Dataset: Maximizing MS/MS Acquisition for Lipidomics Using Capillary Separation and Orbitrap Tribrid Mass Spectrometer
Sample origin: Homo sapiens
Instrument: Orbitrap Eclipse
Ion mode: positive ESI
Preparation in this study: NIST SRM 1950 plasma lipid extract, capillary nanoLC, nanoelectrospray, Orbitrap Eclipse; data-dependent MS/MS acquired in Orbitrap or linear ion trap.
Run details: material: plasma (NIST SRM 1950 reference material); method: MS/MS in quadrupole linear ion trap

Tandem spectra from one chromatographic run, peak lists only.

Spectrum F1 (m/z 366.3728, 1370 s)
```text
56.9991: 356
58.9420: 195
69.0690: 144
71.1021: 95
83.0560: 182
94.9260: 107
97.0320: 234
99.9990: 66
101.0010: 131
107.0991: 61
111.0140: 113
114.0961: 51
121.0020: 59
123.1260: 44
149.1261: 41
156.0870: 46
156.9950: 137
163.0851: 53
293.1720: 41
331.3181: 89
349.2121: 86
366.3730: 1000
```

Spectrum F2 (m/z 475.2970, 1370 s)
```text
251.0490: 96
307.1331: 367
363.2241: 1000
419.2710: 175
```

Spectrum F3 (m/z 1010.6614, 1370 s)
```text
238.2260: 97
250.2401: 1000
250.7250: 48
254.1271: 22
256.0950: 28
264.1981: 78
268.2901: 141
305.8831: 23
435.0010: 42
450.3721: 22
476.4950: 81
488.4920: 179
506.5490: 584
507.4760: 31
564.5250: 25
645.6031: 31
668.4991: 55
733.5641: 38
769.3470: 29
830.5930: 47
834.8040: 24
861.1990: 36
```

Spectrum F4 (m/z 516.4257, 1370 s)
```text
56.9830: 76
71.0091: 39
73.9501: 61
80.9680: 68
84.9840: 88
104.0370: 56
109.0691: 101
119.0291: 222
120.9771: 48
127.1040: 207
134.9430: 42
155.0140: 87
262.2361: 82
283.2060: 34
327.3080: 648
348.2180: 36
355.1910: 1000
403.0470: 44
404.2430: 269
456.3661: 33
457.3190: 48
460.3110: 129
```

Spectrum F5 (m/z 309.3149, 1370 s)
```text
56.9170: 236
58.9691: 1000
66.9810: 32
69.0810: 67
71.0310: 94
81.0461: 75
83.0090: 70
97.0970: 55
101.0700: 29
109.0460: 85
117.1220: 81
121.1410: 49
123.0001: 238
135.0990: 39
137.0881: 41
146.9741: 41
151.0340: 40
155.0690: 34
165.0860: 55
211.1741: 30
253.1420: 43
291.2520: 66
```

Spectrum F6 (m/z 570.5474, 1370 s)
```text
66.9850: 21
69.0700: 22
70.9350: 29
81.0161: 41
85.0231: 28
89.0790: 29
95.0630: 56
97.0731: 24
110.9890: 22
121.1070: 23
133.1270: 32
134.9760: 32
225.2760: 29
272.2361: 26
457.2761: 68
458.3210: 233
513.3090: 104
514.3771: 1000
```

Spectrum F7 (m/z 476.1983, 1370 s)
```text
88.0490: 157
123.1050: 165
142.1010: 1000
149.0491: 156
151.0671: 157
167.0381: 143
221.0760: 170
223.0601: 157
224.9771: 152
239.0470: 161
240.1630: 135
241.1320: 166
284.1360: 152
297.0610: 149
297.9360: 214
300.1110: 138
300.9670: 158
302.1341: 134
371.1570: 152
371.9691: 322
423.3571: 944
461.3970: 164
```

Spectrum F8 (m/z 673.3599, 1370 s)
```text
95.0080: 107
104.1370: 88
135.0230: 107
184.0750: 1000
185.0430: 213
226.1670: 88
231.2800: 103
291.0580: 87
314.1390: 370
315.1710: 612
315.7880: 129
328.2690: 83
382.1360: 177
465.8500: 147
469.1270: 85
490.1820: 178
550.2300: 166
570.3350: 102
614.6740: 156
638.1381: 130
656.5990: 132
657.5130: 429
```

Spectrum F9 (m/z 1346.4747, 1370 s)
```text
490.8060: 103
504.6691: 170
532.8251: 342
546.8280: 142
547.9820: 101
561.7640: 116
570.9320: 112
575.0480: 178
589.8180: 199
591.9310: 111
616.0131: 224
616.6390: 411
617.0020: 123
634.1481: 173
647.9840: 189
649.0781: 281
663.0891: 175
666.8890: 166
675.0790: 186
676.0190: 1000
689.8530: 101
756.2760: 167
```

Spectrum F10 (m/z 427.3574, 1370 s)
```text
57.0300: 94
71.0530: 134
81.0591: 32
97.1110: 31
121.1100: 113
149.0990: 31
157.1530: 24
167.0800: 20
185.1051: 258
203.1111: 1000
203.8690: 22
```

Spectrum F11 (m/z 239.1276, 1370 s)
```text
55.0021: 52
56.9580: 266
69.0461: 73
70.9611: 73
72.9770: 426
81.0000: 84
85.0990: 69
88.9901: 196
91.0331: 476
95.0761: 129
104.9820: 190
109.0130: 153
111.0871: 67
121.0171: 55
123.0580: 153
135.0811: 59
148.9830: 66
154.9830: 68
157.1291: 67
163.1070: 65
211.1940: 73
221.0560: 1000
```

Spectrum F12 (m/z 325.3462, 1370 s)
```text
54.9991: 365
56.9790: 1000
66.9550: 170
71.0660: 471
81.0010: 278
83.0631: 554
85.0601: 386
95.0980: 177
97.0640: 532
109.0640: 264
115.0600: 150
121.0900: 264
123.0930: 244
135.1431: 262
149.1230: 205
152.9301: 161
201.1951: 210
212.9540: 153
241.1691: 153
269.1590: 298
297.0340: 197
307.3150: 397
```

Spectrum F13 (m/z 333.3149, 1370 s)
```text
56.9341: 1000
69.0390: 337
71.0991: 206
81.0770: 717
85.0051: 199
93.0870: 349
95.1160: 453
97.0470: 244
99.0301: 407
120.9830: 203
123.1430: 305
135.1600: 209
147.1210: 196
149.0901: 713
151.1240: 279
162.9960: 210
179.0141: 470
191.1490: 202
197.1230: 770
221.0371: 244
315.1940: 410
318.0961: 195
```

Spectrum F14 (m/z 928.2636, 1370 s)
```text
147.0181: 61
184.1140: 71
286.0260: 38
287.0150: 1000
305.9760: 49
339.8990: 51
356.2610: 122
357.0381: 244
358.0021: 76
360.1610: 45
360.8930: 60
361.9751: 41
362.7700: 46
432.1100: 44
485.2100: 49
540.4520: 46
601.2261: 60
647.1390: 44
725.3420: 39
759.5980: 38
802.6351: 41
832.7731: 43
```

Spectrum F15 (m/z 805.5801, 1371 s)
```text
86.1210: 68
124.9850: 22
184.0410: 1000
185.0650: 141
267.2910: 49
365.3590: 36
463.3770: 42
622.5320: 41
685.5801: 49
745.6710: 161
```

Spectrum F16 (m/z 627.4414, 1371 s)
```text
66.9641: 46
81.0400: 73
93.0520: 48
95.1031: 87
121.0900: 54
123.1281: 47
239.0300: 48
339.4011: 81
340.2980: 183
341.3651: 105
375.3040: 70
431.2480: 398
434.4200: 77
449.3160: 127
461.3530: 650
471.2560: 96
487.3250: 318
515.2921: 69
527.4630: 205
543.3110: 56
571.3990: 1000
592.4660: 48
```

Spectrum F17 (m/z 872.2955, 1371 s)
```text
73.9600: 47
83.0041: 179
85.0870: 45
86.0341: 62
97.0100: 162
97.9950: 37
102.0971: 34
112.0941: 47
139.9611: 33
146.9030: 42
154.1561: 28
182.0691: 38
184.0030: 110
268.1030: 79
294.1141: 161
589.9440: 1000
590.4700: 103
631.4091: 62
634.0120: 222
752.4810: 52
752.8850: 34
828.7010: 43
```

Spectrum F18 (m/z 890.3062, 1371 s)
```text
83.0530: 239
85.9950: 164
97.0970: 347
111.1440: 181
184.1650: 408
201.1160: 181
207.9560: 174
238.1831: 344
268.1900: 997
269.3260: 476
294.2281: 567
311.0451: 209
312.3330: 271
359.0901: 613
509.5390: 178
558.8871: 268
589.8771: 1000
590.2080: 389
634.0630: 266
691.2230: 194
796.3330: 183
870.7430: 276
```

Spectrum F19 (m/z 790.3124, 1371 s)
```text
83.0101: 23
104.1400: 26
121.0220: 41
147.0101: 24
184.0621: 1000
184.9740: 112
230.2010: 186
231.2050: 310
295.1981: 35
489.9790: 21
491.1031: 45
534.1180: 25
534.9191: 21
540.3990: 74
608.4450: 122
664.4600: 103
723.3580: 27
732.6610: 25
773.2980: 26
```

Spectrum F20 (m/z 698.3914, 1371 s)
```text
72.9781: 103
86.0850: 62
91.0750: 74
133.0750: 100
146.9810: 53
149.0250: 290
166.9680: 218
220.9991: 728
225.0090: 748
226.9360: 129
239.0081: 1000
264.2660: 73
280.9380: 73
295.0620: 600
299.0830: 608
312.9660: 76
313.3040: 56
369.1170: 453
515.5151: 543
638.4760: 63
639.5161: 434
681.5360: 88
```

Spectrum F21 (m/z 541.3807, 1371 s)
```text
375.0410: 38
375.4190: 39
430.2470: 36
431.3630: 1000
461.4520: 33
487.3380: 617
525.4670: 26
```

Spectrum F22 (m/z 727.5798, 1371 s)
```text
86.0560: 43
184.0190: 1000
185.0370: 234
186.0491: 103
286.3280: 28
287.2721: 41
```

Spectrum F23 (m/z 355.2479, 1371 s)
```text
56.9251: 221
67.0420: 44
69.0280: 34
71.0320: 48
72.9790: 572
74.9850: 41
80.9931: 43
85.0561: 66
90.9781: 524
95.0630: 59
109.0900: 60
123.1180: 46
151.1090: 36
155.0731: 37
165.0760: 53
189.1500: 37
221.0871: 32
249.1511: 86
267.1050: 98
268.9930: 128
284.9861: 1000
337.3501: 34
```

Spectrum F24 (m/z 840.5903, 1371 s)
```text
102.1191: 32
125.0331: 44
184.0640: 1000
185.0841: 134
298.0710: 23
305.8790: 32
313.2501: 36
352.3830: 30
415.4550: 30
425.1710: 41
459.1870: 23
540.3870: 28
553.2560: 26
561.1180: 24
585.5300: 24
640.6620: 22
658.4330: 45
659.3150: 22
743.5121: 31
782.9570: 41
795.5970: 59
806.5690: 30
```

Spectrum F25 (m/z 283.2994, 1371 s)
```text
54.9891: 112
56.9891: 24
88.0971: 386
142.0730: 1000
```

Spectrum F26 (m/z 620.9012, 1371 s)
```text
104.0660: 1000
184.0960: 91
356.9600: 47
384.7461: 43
388.8600: 54
412.8990: 61
413.3000: 39
428.0530: 43
428.7610: 44
455.1740: 39
468.7650: 70
469.6930: 111
470.0800: 67
472.8970: 44
483.7071: 47
496.8441: 218
511.8800: 267
514.9330: 68
525.8920: 93
538.8381: 253
539.1760: 39
578.6771: 43
```

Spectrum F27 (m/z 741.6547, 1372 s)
```text
86.0871: 68
184.0990: 1000
185.1080: 324
186.0880: 255
187.1200: 23
299.1790: 34
410.7520: 25
425.7761: 32
494.8250: 28
495.1450: 38
509.9000: 42
536.8850: 64
558.4600: 126
617.6260: 64
618.8591: 123
619.3051: 27
682.3920: 204
699.9000: 38
723.6060: 32
```

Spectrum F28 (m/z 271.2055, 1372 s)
```text
54.9681: 382
57.0061: 667
68.9770: 488
71.0171: 251
81.0311: 294
82.9870: 357
85.1031: 361
88.0140: 503
95.0030: 482
97.1351: 271
99.0520: 312
109.0430: 691
123.1330: 315
130.0341: 462
135.0741: 251
142.0320: 1000
147.0050: 558
173.0070: 299
197.0830: 369
215.0800: 321
229.1030: 976
253.0790: 294
```

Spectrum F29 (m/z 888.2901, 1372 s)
```text
81.0240: 97
83.1020: 63
85.0120: 46
95.1110: 175
97.0960: 87
109.1281: 94
111.1261: 25
114.1510: 58
123.1031: 64
137.1210: 24
142.1150: 23
183.9790: 26
197.1760: 218
266.3230: 55
267.2721: 1000
267.7500: 30
284.2901: 29
292.2970: 55
310.3231: 521
620.5621: 72
803.5440: 34
```

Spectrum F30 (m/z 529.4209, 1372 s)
```text
81.0610: 38
83.0791: 100
84.0380: 46
86.0601: 71
102.0840: 32
104.0520: 721
107.1470: 22
111.9990: 26
122.1241: 31
123.1340: 202
125.1271: 68
184.0291: 1000
257.9900: 25
267.3040: 21
417.3701: 22
511.5110: 222
```
